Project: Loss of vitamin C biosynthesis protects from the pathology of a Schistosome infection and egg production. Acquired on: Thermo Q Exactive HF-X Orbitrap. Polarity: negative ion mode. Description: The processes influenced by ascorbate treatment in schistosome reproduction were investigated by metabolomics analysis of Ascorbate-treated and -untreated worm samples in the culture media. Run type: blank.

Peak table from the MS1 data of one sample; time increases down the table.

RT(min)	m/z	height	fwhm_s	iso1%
4.41	225.439	5.5e4	6	-
4.42	181.009	2.0e5	58	-
4.42	255.227	1.3e5	8	-
4.42	74.033	6.1e4	53	-
4.44	203.056	1.0e5	14	-
4.44	159.030	7.9e4	23	-
4.44	318.922	7.0e4	34	-
4.44	196.984	6.7e4	29	-
4.46	130.087	1.5e6	16	-
4.46	103.040	5.4e5	35	-
4.46	243.062	4.2e5	19	11
4.46	232.925	1.9e5	5	-
4.46	156.994	1.5e5	37	-
4.46	136.863	8.6e4	10	-
4.46	155.874	8.1e4	46	-
4.46	337.237	7.3e4	8	-
4.46	279.039	6.1e4	16	-
4.46	101.058	5.5e4	28	-
4.46	230.986	4.9e4	50	-
4.46	174.955	4.9e4	16	-
4.48	195.087	1.1e5	26	-
4.48	200.002	6.2e4	12	-
4.52	230.929	7.1e4	16	-
4.54	115.040	1.5e6	23	-
4.54	122.025	3.1e5	56	-
4.54	255.226	1.2e5	42	-
4.54	206.968	9.3e4	15	-
4.54	127.004	5.5e4	20	-
4.54	147.030	5.0e4	24	-
4.54	185.112	4.8e4	29	-
4.56	170.833	1.0e6	16	-
4.56	106.041	2.3e5	9	-
4.56	83.025	2.2e5	6	-
4.56	283.355	5.1e4	12	-
4.58	98.967	4.8e4	24	-
4.60	89.024	1.2e6	10	-
4.60	169.012	3.3e5	14	-
4.60	141.021	8.0e4	35	-
4.60	113.036	7.4e4	24	-
4.60	290.950	6.3e4	16	-
4.60	184.986	5.3e4	8	-
4.62	190.994	1.1e5	16	-
4.62	97.029	8.7e4	14	-
4.62	246.903	5.1e4	17	-
4.64	127.001	9.6e4	19	-
4.64	197.007	7.7e4	8	-
4.64	153.019	5.1e4	16	-
4.64	251.015	4.9e4	7	-
4.66	135.031	5.2e5	28	-
4.66	163.051	4.7e4	23	-
4.68	105.019	7.9e4	27	-
4.68	272.997	5.2e4	19	-
4.68	202.051	4.8e4	22	-
4.70	118.993	6.6e4	52	-
4.70	201.077	4.9e4	44	-
4.72	232.975	8.6e5	5	-
4.72	132.868	5.0e5	19	-
4.72	217.119	3.5e5	12	-
4.72	92.975	3.4e5	10	-
4.72	134.865	2.4e5	34	-
4.72	119.011	1.4e5	51	-
4.72	134.866	1.1e5	51	-
4.72	94.972	1.1e5	13	-
4.72	225.088	7.5e4	15	-
4.74	262.955	2.0e5	49	-
4.74	360.932	7.5e4	17	-
4.74	93.035	4.8e4	26	-
4.75	115.004	2.8e5	28	-
4.77	119.059	1.5e5	15	-
4.79	141.048	1.9e5	13	-
4.79	141.020	1.2e5	26	-
4.79	344.958	9.3e4	26	-
4.79	263.013	6.8e4	15	-
4.79	278.929	6.7e4	43	-
4.79	119.039	5.8e4	9	-
4.79	328.985	5.6e4	42	-
4.81	258.146	1.4e5	9	-
4.81	172.098	9.1e4	13	-
4.81	259.074	8.5e4	27	-
4.81	177.040	4.9e4	94	-
4.83	141.014	1.2e5	3	-
4.83	136.863	1.1e5	15	-
4.83	165.056	7.5e4	26	-
4.85	173.045	1.1e5	19	-
4.85	255.242	1.0e5	8	-
4.85	126.905	7.0e4	17	-
4.85	227.129	5.2e4	25	-
4.87	265.930	7.8e4	13	-
4.87	157.028	5.2e4	45	-
4.89	249.049	2.2e5	10	15
4.89	187.109	2.1e5	10	-
4.89	101.981	8.1e4	21	-
4.89	136.863	6.8e4	12	-
4.91	146.999	1.6e5	15	-
4.91	262.049	9.9e4	17	-
4.91	347.933	4.8e4	10	-
4.93	156.998	6.7e4	9	-
4.95	246.075	2.9e5	17	11
4.95	255.158	1.4e5	20	-
4.95	204.064	5.0e4	9	-
4.97	140.986	1.8e5	18	-
4.97	119.011	1.6e5	18	-
4.97	283.175	7.6e4	9	-
4.97	265.023	6.3e4	15	-
4.97	306.084	5.7e4	13	-
4.97	202.072	5.1e4	10	-
4.99	268.904	5.8e4	16	-
5.01	130.089	3.0e5	5	-
5.01	71.014	1.9e5	28	-
5.01	255.227	1.4e5	22	-
5.01	283.257	8.5e4	95	-
5.01	163.004	4.8e4	27	-
5.02	260.036	3.0e5	24	-
5.02	147.045	2.7e5	14	-
5.02	146.999	1.8e5	16	-
5.02	148.970	1.7e5	20	-
5.02	534.798	8.1e4	7	-
5.02	241.181	7.5e4	9	-
5.02	97.041	6.1e4	15	-
5.02	242.221	5.6e4	63	-
5.04	243.899	4.8e5	8	-
5.04	225.927	4.6e5	8	-
5.04	245.895	2.2e5	7	-
5.04	417.873	1.8e5	9	-
5.04	433.847	1.4e5	9	-
5.04	332.895	1.2e5	9	-
5.04	255.241	1.2e5	22	-
5.04	273.076	1.2e5	16	-
5.04	228.867	1.1e5	9	-
5.04	518.824	1.0e5	8	-
5.04	502.850	1.0e5	7	-
5.04	244.130	9.7e4	9	-
5.04	156.030	7.1e4	13	-
5.04	124.004	7.0e4	35	-
5.04	348.869	6.6e4	6	-
5.04	298.247	5.2e4	74	-
5.06	197.852	1.2e6	9	8
5.06	222.874	9.9e5	9	-
5.06	224.871	8.5e5	9	9
5.06	162.940	5.7e5	24	-
5.06	231.944	3.1e5	7	-
5.06	249.893	2.1e5	8	-
5.06	251.890	1.5e5	7	-
5.06	316.921	1.3e5	9	-
5.06	130.992	1.2e5	13	-
5.06	401.899	1.1e5	8	-
5.06	147.963	9.5e4	21	-
5.06	253.889	8.6e4	6	-
5.06	186.958	6.3e4	13	-
5.06	507.998	5.2e4	8	-
5.06	139.015	5.1e4	88	-
5.06	587.827	4.9e4	6	-
5.08	241.899	6.8e5	8	-
5.08	143.991	3.8e5	28	-
5.08	201.848	2.4e5	13	-
5.08	322.069	2.2e5	24	-
5.08	206.975	1.8e5	9	-
5.08	240.902	1.7e5	8	-
5.08	204.000	1.4e5	12	-
5.08	159.965	1.1e5	20	-
5.08	219.978	1.0e5	17	-
5.08	105.019	9.7e4	6	-
5.08	210.946	7.2e4	7	-
5.08	243.967	5.6e4	28	-
5.08	144.075	5.2e4	25	-
5.08	247.918	5.2e4	10	-
5.08	194.989	4.8e4	10	-
5.10	195.855	1.0e6	13	-
5.10	83.025	3.0e5	13	-
5.10	214.880	1.7e5	8	-
5.10	338.043	9.8e4	13	-
5.10	112.004	6.9e4	18	-
5.10	216.877	6.5e4	5	-
5.10	124.004	6.3e4	16	-
5.12	159.887	5.4e4	21	-
5.12	158.995	5.4e4	38	-
5.12	84.009	5.0e4	15	-
5.14	146.934	1.2e5	10	-
5.14	255.159	1.1e5	10	-
5.14	283.178	6.2e4	5	-
5.16	106.041	4.8e5	10	-
5.16	130.060	2.3e5	17	-
5.16	109.041	2.0e5	17	-
5.16	218.103	1.6e5	14	-
5.16	99.020	7.6e4	59	-
5.16	132.057	7.0e4	13	-
5.16	150.002	5.4e4	15	-
5.16	283.273	5.2e4	8	-
5.18	174.992	2.7e5	23	-
5.18	262.955	1.1e5	12	-
5.18	125.036	8.2e4	13	-
5.18	130.096	6.2e4	9	-
5.18	163.040	5.6e4	15	-
5.20	158.989	3.2e5	80	-
5.20	223.020	2.4e5	50	-
5.20	157.994	1.8e5	105	-
5.20	242.025	1.3e5	22	-
5.20	236.005	1.1e5	18	-
5.20	203.104	1.1e5	12	-
5.20	241.973	6.5e4	20	-
